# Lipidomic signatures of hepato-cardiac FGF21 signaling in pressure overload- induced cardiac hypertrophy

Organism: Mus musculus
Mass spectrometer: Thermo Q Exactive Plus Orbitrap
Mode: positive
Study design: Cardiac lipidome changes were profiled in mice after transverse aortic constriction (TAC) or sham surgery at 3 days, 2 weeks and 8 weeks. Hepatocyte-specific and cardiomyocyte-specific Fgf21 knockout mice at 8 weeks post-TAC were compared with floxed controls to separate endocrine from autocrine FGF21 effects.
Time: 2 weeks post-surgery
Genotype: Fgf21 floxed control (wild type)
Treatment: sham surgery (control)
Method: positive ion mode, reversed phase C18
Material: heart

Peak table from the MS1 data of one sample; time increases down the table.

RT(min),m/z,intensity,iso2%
8.65,832.584,1.2e5,-
8.65,879.640,1.2e5,-
8.65,152.070,1.2e5,-
8.65,739.583,1.2e5,-
8.65,714.580,1.0e5,-
8.65,211.132,7.5e4,-
8.67,171.185,1.1e6,-
8.67,840.574,4.1e5,20
8.67,665.514,3.8e5,-
8.67,710.573,3.6e5,-
8.67,872.556,3.5e5,-
8.67,719.579,3.1e5,-
8.67,687.496,1.8e5,-
8.67,1223.362,1.2e5,-
8.67,374.341,8.8e4,-
8.67,370.258,8.0e4,-
8.68,338.341,2.0e5,-
8.68,528.410,1.6e5,-
8.68,724.588,1.6e5,-
8.68,616.463,1.2e5,-
8.68,496.420,8.2e4,-
8.68,185.165,7.3e4,-
8.70,346.310,1.4e5,-
8.70,526.431,1.2e5,-
8.70,468.389,9.8e4,-
8.70,355.283,7.9e4,-
8.71,1193.334,1.3e5,-
8.73,225.131,1.8e5,-
8.73,759.558,1.5e5,-
8.73,632.524,1.3e5,-
8.73,779.567,1.2e5,-
8.73,814.537,1.0e5,-
8.73,730.575,9.6e4,-
8.73,372.222,9.0e4,-
8.73,1193.836,7.8e4,-
8.73,720.582,7.6e4,-
8.74,1434.087,2.1e5,71
8.74,239.148,2.0e5,-
8.74,274.273,2.0e5,-
8.74,371.315,1.6e5,-
8.74,199.075,1.6e5,-
8.74,158.154,1.4e5,-
8.74,156.138,1.1e5,-
8.74,186.851,1.0e5,-
8.74,208.133,9.5e4,-
8.74,820.077,8.9e4,-
8.74,227.175,8.2e4,-
8.74,813.610,7.4e4,-
8.74,186.196,7.2e4,-
8.75,169.170,1.1e6,-
8.75,512.415,1.2e5,-
8.75,170.096,1.1e5,-
8.75,176.128,9.4e4,-
8.75,168.102,8.5e4,-
8.75,179.106,7.8e4,-
8.77,171.185,1.1e6,-
8.77,1491.182,2.0e5,38
8.77,722.510,1.9e5,-
8.77,743.543,1.1e5,-
8.77,162.127,9.1e4,-
8.77,290.159,7.2e4,-
8.79,224.128,1.1e6,-
8.79,610.184,6.1e5,34
8.79,779.601,4.1e5,-
8.79,798.541,3.8e5,-
8.79,652.778,1.6e5,-
8.79,178.159,1.5e5,-
8.79,242.284,1.2e5,-
8.79,659.544,9.9e4,-
8.79,360.237,7.3e4,-
8.79,559.508,7.2e4,-
8.79,342.212,7.2e4,-
8.81,758.611,1.5e6,-
8.81,169.170,1.0e6,-
8.81,1460.103,9.8e5,48
8.81,822.600,9.6e5,16
8.81,563.056,4.0e5,-
8.81,804.623,3.1e5,-
8.81,212.212,2.2e5,-
8.81,195.122,1.8e5,-
8.81,344.227,1.5e5,-
8.81,819.575,1.4e5,-
8.81,536.126,1.2e5,-
8.81,1199.865,9.8e4,-
8.81,1151.362,9.7e4,-
8.81,1075.730,9.3e4,-
8.81,1170.337,9.0e4,-
8.81,376.232,8.8e4,-
8.81,1206.340,8.4e4,-
8.81,1457.141,8.1e4,-
8.81,729.552,7.5e4,-
8.83,563.725,1.8e5,-
8.83,761.263,1.2e5,-
8.83,789.545,1.2e5,-
8.83,861.703,1.1e5,-
8.83,783.066,1.1e5,-
8.83,185.983,1.0e5,-
8.83,1482.084,8.8e4,-
8.83,422.794,8.7e4,-
8.83,399.769,7.1e4,-
8.84,844.079,3.1e5,-
8.84,1487.121,2.1e5,-
8.84,190.268,1.5e5,-
8.84,714.500,1.4e5,-
8.84,772.072,1.4e5,-
8.84,704.515,9.4e4,-
8.84,847.686,9.4e4,-
8.84,696.577,7.9e4,-
8.86,730.539,9.9e5,10
8.86,819.640,6.3e5,-
8.86,563.390,3.7e5,-
8.86,781.591,3.3e5,-
8.86,190.270,3.0e5,-
8.86,1151.865,1.9e5,-
8.86,1168.832,1.7e5,-
8.86,438.378,1.4e5,-
8.86,863.507,1.3e5,-
8.86,877.662,1.2e5,-
8.86,761.274,1.2e5,-
8.86,1162.355,1.2e5,-
8.86,169.086,1.0e5,-
8.86,1466.147,9.1e4,-
8.86,182.165,9.0e4,-
8.86,318.315,8.5e4,-
8.87,798.599,7.7e5,-
8.87,440.358,1.5e5,-
8.87,482.405,1.5e5,-
8.87,535.876,1.4e5,-
8.87,458.471,1.1e5,-
8.87,172.152,1.0e5,-
8.89,759.893,1.4e5,-
8.89,789.042,1.3e5,-
8.89,388.253,1.2e5,-
8.89,422.543,1.0e5,-
8.89,318.190,9.9e4,-
8.89,502.315,9.8e4,-
8.89,346.222,7.0e4,-
8.91,706.575,1.1e6,-
8.91,765.598,2.3e5,-
8.91,210.196,2.1e5,-
8.91,771.572,1.9e5,-
8.91,864.574,1.5e5,-
8.91,572.436,1.4e5,-
8.91,636.471,1.3e5,-
8.91,625.624,1.3e5,-
8.91,500.370,8.7e4,-
8.93,520.508,1.9e6,6
8.93,820.584,1.4e6,-
8.93,818.638,1.1e6,-
8.93,799.603,4.3e5,-
8.93,886.631,1.3e5,-
8.93,389.396,1.3e5,-
8.95,780.588,6.1e5,-
8.95,862.631,4.7e5,-
8.95,708.511,2.7e5,-
8.95,828.612,1.9e5,-
8.95,195.122,1.8e5,-
8.95,722.527,1.3e5,-
8.95,305.302,1.2e5,-
8.98,783.637,1.2e6,-
8.98,751.563,4.6e5,-
8.98,756.593,2.4e5,-
8.98,194.080,2.4e5,-
8.98,228.195,1.4e5,-
8.98,302.305,1.0e5,-
9.01,758.571,1.5e6,-
9.01,768.553,1.1e6,16
9.01,708.556,4.9e5,-
9.01,652.502,4.0e5,-
9.01,788.560,3.7e5,-
9.01,415.211,1.9e5,-
9.01,194.201,1.2e5,-
9.02,820.619,1.5e6,12
9.02,807.608,4.5e5,-
9.02,196.246,1.6e5,-
9.05,795.607,1.8e6,-
9.05,651.487,4.5e5,-
9.05,879.635,3.2e5,-
9.05,830.566,2.9e5,-
9.05,868.633,2.4e5,-
9.05,194.078,1.6e5,-
9.05,196.248,1.6e5,-
9.06,893.673,1.7e6,-
9.06,652.513,8.2e5,-
9.06,880.638,3.3e5,-
9.06,202.772,2.2e5,-
9.06,791.559,2.0e5,-
9.06,341.304,1.7e5,-
9.06,226.120,1.5e5,-
9.09,200.498,5.7e5,-
9.09,732.557,5.4e5,-
9.09,198.263,5.0e5,-
9.09,791.818,4.0e5,-
9.09,927.678,3.1e5,-
9.09,809.841,3.1e5,-
9.09,200.495,3.0e5,-
9.09,789.564,2.2e5,-
9.11,651.509,9.9e5,-
9.11,819.605,9.8e5,-
9.11,200.375,9.0e5,-
9.11,200.372,5.4e5,-
9.11,907.690,5.0e5,-
9.11,198.261,2.5e5,-
9.12,894.676,9.5e5,-
9.12,778.576,8.9e5,-
9.12,860.613,4.5e5,-
9.12,200.502,4.1e5,-
9.12,202.775,3.9e5,-
9.12,200.499,3.4e5,-
9.12,582.509,3.1e5,-
9.12,200.621,1.6e5,-
9.14,868.652,1.3e6,24
9.14,579.534,3.9e5,-
9.14,793.282,3.5e5,-
9.14,894.656,3.4e5,-
9.14,811.356,2.6e5,-
9.16,759.629,1.3e6,-
9.16,732.589,4.9e5,-
9.16,824.613,2.7e5,-
9.16,203.533,1.4e5,-
9.18,808.576,4.2e5,-
9.18,846.635,3.0e5,-
9.18,205.862,1.2e5,-
9.21,814.534,1.1e6,11
9.21,790.560,1.1e6,-
9.21,776.560,8.2e5,-
9.21,809.655,7.5e5,-
9.21,738.544,4.7e5,-
9.21,764.523,1.5e5,-
9.21,1484.065,1.3e5,-
9.23,692.523,1.6e6,12
9.23,605.550,1.5e6,9
9.23,833.586,4.7e5,-
9.23,748.726,4.0e5,-
9.23,749.732,3.3e5,-
9.23,747.720,2.4e5,-
9.23,749.531,1.8e5,-
9.23,652.551,1.6e5,-
9.23,300.201,1.5e5,-
9.23,502.316,1.1e5,-
9.23,432.280,1.0e5,-
9.23,330.263,7.0e4,-
9.26,286.310,8.7e4,-
9.26,172.152,8.3e4,-
9.26,242.259,8.2e4,-
9.26,302.196,7.4e4,-
9.26,239.127,7.1e4,-
9.28,794.591,5.5e5,-
9.28,784.588,3.7e5,-
9.28,862.611,1.5e5,-
9.28,460.269,9.7e4,-
9.28,180.102,8.2e4,-
9.28,614.484,7.3e4,-
9.30,224.128,1.3e6,-
9.30,708.556,7.2e5,-
9.30,832.564,3.5e5,-
9.30,195.122,1.6e5,-
9.30,746.570,1.6e5,-
9.30,854.636,1.4e5,-
9.30,875.574,1.1e5,-
9.30,586.522,8.5e4,-
9.30,329.005,8.2e4,-
9.30,432.295,7.4e4,-
9.30,388.211,7.4e4,-
9.32,858.596,1.3e6,15
9.32,862.631,1.1e6,16
9.32,832.582,9.8e5,-
9.32,186.058,4.7e5,-
9.32,895.673,4.6e5,-
9.32,820.583,4.4e5,-
9.32,164.143,3.9e5,-
9.32,799.545,8.9e4,-
9.32,702.580,8.9e4,-
9.32,348.237,7.6e4,-
9.33,564.535,1.8e6,7
9.33,171.185,1.2e6,-
9.33,169.170,1.2e6,-
9.33,546.524,1.1e6,9
9.33,892.653,1.7e5,-
9.33,337.273,1.4e5,-
9.33,772.525,1.3e5,-
9.33,182.165,9.0e4,-
9.33,641.514,7.9e4,-
9.33,406.279,7.8e4,-
9.33,906.668,7.4e4,-
9.35,686.572,3.6e5,-
9.35,856.581,3.1e5,49
9.35,848.555,1.8e5,-
9.35,651.640,1.8e5,-
9.35,874.570,1.4e5,-
9.35,628.782,1.2e5,-
9.35,665.656,1.0e5,-
9.36,782.608,1.7e5,-
9.36,178.159,1.6e5,-
9.36,870.596,1.1e5,-
9.36,596.608,8.0e4,-
9.36,446.311,7.3e4,-
9.38,764.559,3.8e5,-
9.38,728.604,1.6e5,-
9.38,195.122,1.5e5,-
9.38,334.222,8.3e4,-
9.40,756.591,2.5e5,-
9.40,750.591,1.4e5,-
9.40,755.604,1.1e5,-
9.40,288.180,7.4e4,-
9.40,358.258,7.1e4,-
9.41,608.525,4.0e5,-
9.41,728.560,2.6e5,-
9.41,164.107,7.5e4,-
9.41,168.102,7.5e4,-
9.43,718.574,1.2e5,-
9.43,316.211,8.1e4,-
9.44,748.586,1.5e6,-
9.44,876.658,1.9e5,-
9.44,943.171,1.1e5,-
9.46,780.555,4.6e5,-
9.46,629.452,1.6e5,-
9.46,798.091,1.1e5,-
9.47,727.546,4.9e5,-
9.47,830.637,3.0e5,-
9.47,162.128,9.8e4,-
9.48,794.604,1.7e6,12
9.48,840.587,4.1e5,-
9.48,808.619,1.9e5,-
9.48,856.684,1.5e5,-
9.48,787.317,1.5e5,-
9.48,740.521,1.3e5,-
9.50,196.774,2.4e5,-
9.50,196.771,1.3e5,-
9.50,785.868,1.1e5,-
9.50,632.525,1.0e5,-
9.50,743.540,1.0e5,-
9.50,802.571,9.9e4,-
9.50,805.574,9.4e4,-
9.50,670.540,8.8e4,-
9.50,209.117,7.2e4,-
9.52,797.588,2.7e5,-
9.52,825.557,2.6e5,-
9.52,1201.378,2.0e5,-
9.52,831.642,1.6e5,-
9.52,1450.049,1.3e5,-
9.55,169.170,1.3e6,-
9.55,1207.857,1.4e5,-
9.55,577.519,1.3e5,-
9.55,1471.027,1.0e5,-
9.55,741.525,1.0e5,-
9.55,540.447,9.9e4,-
9.55,472.339,9.4e4,-
9.55,578.522,9.2e4,-
9.55,1449.044,8.6e4,-
9.55,192.063,7.1e4,-
9.57,327.077,4.6e5,-
9.57,844.621,2.7e5,-
9.57,1202.382,2.7e5,-
9.57,240.243,2.4e5,-
9.57,667.529,1.9e5,-
9.57,152.062,1.8e5,-
9.57,173.201,1.7e5,-
9.57,1384.972,1.7e5,-
9.57,756.554,1.1e5,-
9.57,170.096,8.9e4,-
9.57,299.257,8.3e4,-
9.59,778.555,1.5e6,-
9.59,1342.925,1.0e6,40
9.59,792.602,5.3e5,-
9.59,824.556,4.8e5,-
9.59,1370.957,4.4e5,54
9.59,809.080,2.1e5,-
9.59,607.379,1.7e5,-
9.59,233.036,1.7e5,-
9.59,1325.898,1.4e5,-
9.59,608.395,1.3e5,-
9.59,1202.883,1.2e5,-
9.59,876.571,1.1e5,-
9.59,706.495,1.1e5,-
9.59,1413.001,1.1e5,-
9.59,712.589,1.0e5,-
9.59,551.305,9.5e4,-
9.59,358.258,9.4e4,-
9.59,192.065,8.9e4,-
9.59,408.368,7.7e4,-
9.61,844.653,1.6e6,14
9.61,694.495,8.7e5,15
9.61,685.435,5.5e5,-
9.61,796.582,4.1e5,-
9.61,251.046,2.4e5,-
9.61,607.391,1.9e5,-
9.61,701.410,1.6e5,-
9.61,214.227,1.6e5,-
9.61,153.070,1.2e5,-
9.61,889.525,1.1e5,-
9.61,161.107,1.1e5,-
9.61,857.585,1.0e5,-
9.61,757.555,1.0e5,-
9.61,877.659,8.8e4,-
9.61,165.147,7.6e4,-
9.62,184.181,2.2e5,-
9.62,689.511,1.1e5,-
9.62,762.561,1.1e5,-
9.62,372.222,9.4e4,-
